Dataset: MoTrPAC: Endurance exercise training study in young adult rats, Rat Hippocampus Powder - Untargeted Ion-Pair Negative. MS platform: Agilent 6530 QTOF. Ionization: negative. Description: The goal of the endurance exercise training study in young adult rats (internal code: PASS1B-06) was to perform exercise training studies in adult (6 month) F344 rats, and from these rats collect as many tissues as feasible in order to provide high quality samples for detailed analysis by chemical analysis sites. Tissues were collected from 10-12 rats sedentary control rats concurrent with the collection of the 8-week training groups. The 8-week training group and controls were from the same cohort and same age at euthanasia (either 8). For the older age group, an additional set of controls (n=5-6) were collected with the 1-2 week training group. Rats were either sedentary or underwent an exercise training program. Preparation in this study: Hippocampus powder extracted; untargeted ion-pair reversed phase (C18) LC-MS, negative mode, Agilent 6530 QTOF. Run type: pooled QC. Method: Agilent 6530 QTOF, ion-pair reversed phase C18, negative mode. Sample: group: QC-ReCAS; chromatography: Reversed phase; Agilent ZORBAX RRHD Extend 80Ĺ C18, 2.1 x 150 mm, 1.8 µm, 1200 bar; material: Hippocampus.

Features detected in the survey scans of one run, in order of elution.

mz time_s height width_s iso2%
1137.049 855 1.7e3 23 -
1096.056 855 1.6e3 18 -
1041.037 855 1.4e3 38 -
1114.068 855 1.3e3 17 -
1075.046 855 1.3e3 9 -
1060.055 855 1.2e3 18 -
1126.051 855 1.2e3 5 -
941.039 855 1.0e3 13 -
974.044 855 9.1e2 7 -
1124.205 855 8.8e2 16 -
885.029 855 8.2e2 6 -
968.044 855 7.9e2 7 -
913.019 855 7.8e2 15 -
912.014 855 7.7e2 7 -
978.018 856 1.2e3 10 -
899.001 856 9.5e2 8 -
1123.031 857 2.3e3 12 -
953.042 857 2.3e3 81 -
1165.051 857 1.9e3 34 -
1159.043 857 1.7e3 41 -
1142.066 857 1.5e3 20 -
1144.063 857 1.5e3 25 -
1101.043 857 1.5e3 20 -
1189.053 857 1.4e3 39 -
1161.058 857 1.4e3 26 -
1182.057 857 1.4e3 14 -
1158.057 857 1.3e3 9 -
1014.059 857 1.0e3 12 -
884.035 857 7.6e2 12 -
930.049 857 6.9e2 7 -
840.034 857 6.3e2 11 -
401.885 858 2.2e3 8 -
1139.045 858 1.7e3 24 -
1191.026 858 1.6e3 7 -
1155.012 858 1.4e3 8 -
1040.015 858 1.3e3 8 -
1099.016 858 1.2e3 8 -
1043.019 858 1.1e3 9 -
974.026 858 1.0e3 6 -
922.007 858 8.0e2 10 -
910.985 858 7.9e2 9 -
1149.049 859 1.8e3 9 -
1138.056 859 1.7e3 28 -
1068.042 859 1.5e3 7 -
1061.032 859 1.4e3 18 -
1156.078 859 1.3e3 20 -
1051.043 859 1.3e3 24 -
1053.035 859 1.2e3 23 -
957.021 859 1.1e3 15 -
1030.022 859 1.1e3 7 -
930.006 859 1.0e3 10 -
939.027 859 1.0e3 17 -
973.029 859 9.4e2 17 -
943.026 859 7.5e2 8 -
1181.013 860 1.9e3 8 -
1182.032 860 1.6e3 8 -
1143.029 860 1.4e3 5 -
1031.004 860 1.3e3 8 -
498.280 860 1.3e3 8 -
936.021 860 1.1e3 27 -
231.936 860 9.3e2 8 -
910.010 860 7.0e2 5 -
921.018 860 6.7e2 7 -
1180.030 861 1.6e3 8 -
1034.019 861 1.6e3 8 -
1164.025 861 1.5e3 8 -
1096.018 861 1.4e3 8 -
1002.018 861 1.1e3 8 -
979.015 861 1.0e3 18 -
543.309 861 8.5e2 8 -
910.998 861 7.0e2 6 -
1174.056 862 1.9e3 27 -
468.285 862 1.8e3 36 -
1084.052 862 1.7e3 24 -
1162.060 862 1.7e3 20 -
1188.074 862 1.7e3 13 -
1148.051 862 1.7e3 41 -
1161.028 862 1.6e3 7 -
1016.047 862 1.5e3 30 -
1129.033 862 1.5e3 16 -
1078.047 862 1.5e3 22 -
1044.041 862 1.4e3 44 -
1090.053 862 1.4e3 39 -
1026.034 862 1.4e3 22 -
1058.055 862 1.3e3 22 -
1087.040 862 1.3e3 22 -
1012.039 862 1.3e3 25 -
1050.045 862 1.3e3 20 -
1141.035 862 1.3e3 27 -
1006.037 862 1.3e3 17 -
556.280 862 1.2e3 7 -
989.044 862 9.1e2 11 -
922.046 862 8.7e2 10 -
867.026 862 6.6e2 9 -
1118.056 863 1.8e3 29 -
1145.043 863 1.7e3 19 -
1106.052 863 1.7e3 23 -
1088.052 863 1.7e3 13 -
1156.048 863 1.5e3 20 -
1094.063 863 1.5e3 26 -
1120.055 863 1.4e3 9 -
1032.055 863 1.3e3 18 -
542.315 863 1.3e3 38 -
1083.035 863 1.3e3 13 -
1037.036 863 1.2e3 22 -
723.039 863 1.1e3 12 -
1009.032 863 1.1e3 22 -
966.036 863 1.0e3 5 -
955.035 863 1.0e3 7 -
1062.011 864 1.4e3 9 -
1152.059 865 1.7e3 20 -
1102.047 865 1.6e3 22 83
994.038 865 1.5e3 15 -
1192.047 865 1.4e3 5 -
1190.067 865 1.4e3 24 -
1127.154 865 1.4e3 7 -
810.593 865 1.4e3 10 -
1150.061 865 1.4e3 31 -
1168.063 865 1.4e3 16 -
379.156 865 1.4e3 9 -
1107.040 865 1.3e3 7 -
595.314 865 1.3e3 7 -
1089.038 865 1.3e3 6 -
1010.037 865 1.3e3 22 -
1173.048 865 1.2e3 6 -
1000.044 865 1.2e3 19 -
970.040 865 1.2e3 35 -
486.876 865 1.2e3 26 -
1027.038 865 1.1e3 10 -
938.021 865 9.8e2 27 -
1042.181 866 2.0e3 4 -
872.225 866 1.9e3 8 -
1042.045 866 1.8e3 25 -
472.260 866 1.7e3 28 -
787.249 866 1.7e3 8 -
1128.052 866 1.7e3 20 95
648.336 866 1.6e3 6 -
1068.053 866 1.5e3 16 -
1082.045 866 1.5e3 19 -
1184.061 866 1.4e3 10 -
1066.045 866 1.4e3 35 -
1046.047 866 1.4e3 7 -
617.298 866 1.4e3 6 -
957.204 866 1.4e3 8 -
1054.044 866 1.3e3 15 -
1125.047 866 1.3e3 8 -
1111.041 866 1.3e3 15 -
1008.034 866 1.2e3 15 -
988.041 866 1.2e3 11 -
952.036 866 1.0e3 6 -
993.026 866 1.0e3 7 -
560.276 866 9.1e2 5 -
918.026 866 7.7e2 14 -
702.274 867 1.8e3 6 -
1072.052 867 1.8e3 29 -
1167.044 867 1.7e3 10 -
1186.061 867 1.7e3 11 -
1158.045 867 1.7e3 17 -
1122.052 867 1.6e3 26 -
1176.056 867 1.5e3 22 -
1098.046 867 1.5e3 36 -
1018.040 867 1.5e3 15 -
1142.047 867 1.5e3 11 -
998.040 867 1.4e3 30 -
1178.047 867 1.4e3 22 -
316.921 867 1.4e3 33 -
801.986 867 1.3e3 5 -
978.034 867 1.3e3 20 -
1056.047 867 1.2e3 6 -
1059.031 867 1.2e3 10 -
495.332 867 1.0e3 11 -
986.036 867 9.9e2 16 -
585.347 867 7.9e2 6 -
382.218 867 7.3e2 11 -
858.012 867 7.2e2 6 -
896.017 867 6.7e2 13 -
503.381 868 2.3e3 7 -
1004.030 868 1.7e3 16 -
1198.062 868 1.7e3 28 -
1164.061 868 1.5e3 31 -
982.032 868 1.5e3 11 -
1024.036 868 1.4e3 18 -
1094.039 868 1.4e3 5 -
1116.044 868 1.3e3 9 -
962.031 868 1.2e3 12 -
1028.034 868 1.2e3 14 -
1065.035 868 1.2e3 16 -
940.039 868 1.1e3 36 -
407.266 868 1.1e3 13 -
972.041 868 1.0e3 25 -
950.019 868 1.0e3 13 -
1115.030 868 9.2e2 9 -
1045.016 868 8.9e2 8 -
934.031 868 7.9e2 5 -
551.324 868 7.7e2 9 -
913.018 868 6.6e2 4 -
513.311 868 6.6e2 6 -
916.031 868 6.0e2 7 -
1170.063 869 1.8e3 32 -
1112.047 869 1.7e3 18 -
1124.042 869 1.6e3 20 -
1162.041 869 1.5e3 20 -
1110.052 869 1.4e3 26 -
1070.044 869 1.3e3 17 -
472.338 869 1.2e3 6 -
990.042 869 1.2e3 12 -
558.292 869 1.1e3 21 -
872.029 869 1.1e3 5 -
1034.032 869 1.0e3 20 -
919.024 869 9.3e2 6 -
886.243 869 8.6e2 9 -
112.986 869 8.3e2 7 -
910.020 869 7.8e2 7 -
809.019 869 6.8e2 11 -
967.042 869 6.6e2 9 -
1136.041 870 1.5e3 9 -
1062.026 870 1.4e3 18 -
1180.054 870 1.4e3 15 -
1108.052 870 1.4e3 6 -
1189.037 870 1.4e3 13 -
1002.041 870 1.4e3 17 -
1036.041 870 1.3e3 12 -
1112.039 870 1.3e3 20 -
491.318 870 1.1e3 9 -
962.018 870 9.2e2 16 -
1051.026 870 9.0e2 14 -
469.029 870 7.4e2 11 -
1160.045 871 1.6e3 17 -
1123.005 871 1.5e3 12 -
1114.045 871 1.5e3 16 -
996.030 871 1.4e3 27 -
1014.037 871 1.2e3 20 -
1042.023 871 1.2e3 13 -
1081.025 871 1.1e3 10 -
944.035 871 1.1e3 6 -
942.032 871 8.3e2 13 -
472.005 871 6.9e2 7 -
1106.039 872 1.9e3 12 -
573.314 872 1.9e3 38 -
886.036 872 1.6e3 4 -
1146.042 872 1.5e3 13 -
1104.034 872 1.1e3 21 -
1056.028 872 1.1e3 17 -
1089.026 872 1.1e3 14 -
914.019 872 9.9e2 15 -
956.018 872 9.9e2 15 -
939.017 872 8.7e2 8 -
934.016 872 8.4e2 14 -
1017.032 872 7.6e2 14 -
1121.021 872 7.4e2 5 -
1174.041 873 1.4e3 11 -
1150.042 873 1.4e3 16 -
1176.042 873 1.4e3 12 -
1192.047 873 1.3e3 14 -
1080.041 873 1.2e3 20 -
1000.026 873 1.0e3 19 -
1109.024 873 8.8e2 18 -
944.021 873 8.2e2 9 -
954.029 873 8.1e2 19 -
941.010 873 7.9e2 9 -
932.014 873 7.8e2 14 -
948.015 873 7.1e2 7 -
611.381 873 5.6e2 7 -
1084.040 874 1.6e3 5 -
1152.042 874 1.5e3 7 -
1186.048 874 1.5e3 6 -
1070.031 874 1.3e3 19 -
1108.037 874 1.2e3 10 -
309.173 874 1.0e3 5 -
1127.032 874 1.0e3 12 -
1161.036 874 8.8e2 4 -
972.019 874 7.7e2 11 -
554.345 874 6.7e2 12 -
482.127 875 1.9e3 12 -
1182.052 875 1.4e3 8 -
1064.035 875 1.4e3 18 -
1161.949 875 1.3e3 6 -
498.294 875 1.2e3 15 -
1002.026 875 1.2e3 14 -
1016.029 875 1.1e3 7 -
481.302 875 1.1e3 17 -
1117.242 875 9.2e2 16 -
801.262 875 7.8e2 7 -
630.297 875 6.5e2 11 -
716.286 875 6.2e2 10 -
982.025 876 1.5e3 9 -
1120.035 876 1.5e3 10 -
822.035 876 1.5e3 14 -
560.151 876 1.5e3 8 -
1138.034 876 1.3e3 12 -
1194.038 876 1.2e3 12 -
1184.037 876 1.2e3 15 -
483.124 876 1.0e3 10 -
988.024 876 9.7e2 10 -
968.024 876 9.0e2 14 -
588.322 876 7.7e2 9 -
959.026 876 7.2e2 6 -
892.009 876 6.6e2 9 -
1056.195 876 6.4e2 12 -
1151.011 876 5.7e2 11 -
754.524 877 1.6e3 7 -
478.148 877 1.5e3 11 -
1074.024 877 1.4e3 17 -
512.308 877 1.3e3 18 -
495.320 877 1.3e3 9 -
1126.037 877 1.2e3 13 -
527.323 877 1.1e3 14 -
1156.192 877 1.1e3 10 -
1064.463 877 1.0e3 8 -
908.014 877 9.8e2 16 -
1146.031 877 8.4e2 20 -
648.102 877 8.0e2 10 -
323.169 877 6.5e2 14 -
1081.047 877 6.4e2 8 -
587.328 877 6.2e2 29 -
1007.026 877 6.2e2 8 -
903.035 877 6.0e2 7 -
1107.038 877 5.8e2 11 -
475.174 878 2.0e3 11 -
505.345 878 2.0e3 10 -
1024.025 878 1.4e3 19 -
607.378 878 1.4e3 9 -
1084.028 878 1.3e3 11 -
556.282 878 1.2e3 10 -
497.313 878 1.2e3 19 -
557.176 878 1.1e3 10 -
574.310 878 1.1e3 14 -
1188.039 878 1.1e3 15 -
1123.022 878 1.0e3 7 -
551.323 878 1.0e3 14 -
900.050 878 8.7e2 6 -
1167.037 878 8.5e2 7 -
952.012 878 7.4e2 10 -
634.288 878 7.4e2 8 -
1039.037 878 7.3e2 8 -
948.028 878 6.6e2 9 -
824.557 879 2.2e3 9 -
227.202 879 1.8e3 6 -
489.365 879 1.7e3 25 -
979.485 879 1.3e3 5 -
676.156 879 1.2e3 6 -
994.017 879 1.2e3 13 -
1096.028 879 1.1e3 13 -
554.452 879 1.1e3 9 -
353.201 879 1.1e3 5 -
761.137 879 1.1e3 4 -
132.924 879 1.0e3 30 -
563.126 879 1.0e3 8 -
1091.031 879 9.5e2 12 -
986.010 879 8.9e2 20 -
1149.437 879 8.7e2 8 -
1016.052 879 8.7e2 8 -
642.157 879 8.5e2 8 -
949.029 879 7.5e2 18 -
1111.027 879 7.4e2 11 -
472.342 879 6.7e2 11 -
755.384 880 2.1e3 5 -
591.180 880 2.0e3 5 -
586.327 880 1.7e3 32 -
907.015 880 1.6e3 13 -
565.333 880 1.6e3 13 -
1186.033 880 1.6e3 9 -
501.343 880 1.3e3 5 -
1142.035 880 1.3e3 11 -
490.368 880 1.2e3 8 -
1182.032 880 1.0e3 12 -
1010.316 880 9.5e2 4 -
840.359 880 9.1e2 5 -
752.495 880 9.0e2 6 -
1118.032 880 8.8e2 17 -
601.426 880 7.1e2 7 -
546.289 880 6.3e2 9 -
1059.015 880 6.3e2 12 -
816.285 881 2.3e3 9 -
737.059 881 1.4e3 13 -
199.171 881 1.3e3 6 -
1068.024 881 1.3e3 18 -
397.226 881 1.2e3 6 -
846.114 881 1.1e3 4 -
1130.027 881 9.7e2 9 -
1148.030 881 8.8e2 9 -
931.087 881 8.5e2 7 -
978.009 881 7.3e2 14 -
465.306 881 6.8e2 7 -
967.026 881 6.2e2 11 -
632.279 882 1.5e3 18 -
390.311 882 1.3e3 33 -
803.277 882 1.3e3 4 -
1078.024 882 1.2e3 12 -
1076.986 882 1.2e3 12 -
568.349 882 1.1e3 8 -
1171.034 882 9.8e2 6 -
1064.015 882 8.5e2 7 -
806.619 882 7.7e2 14 -
1195.027 882 7.2e2 8 -
940.034 882 6.5e2 7 -
1067.025 882 5.9e2 6 -
1119.016 882 5.9e2 9 -
788.615 882 5.8e2 17 -
1083.029 882 5.8e2 10 -
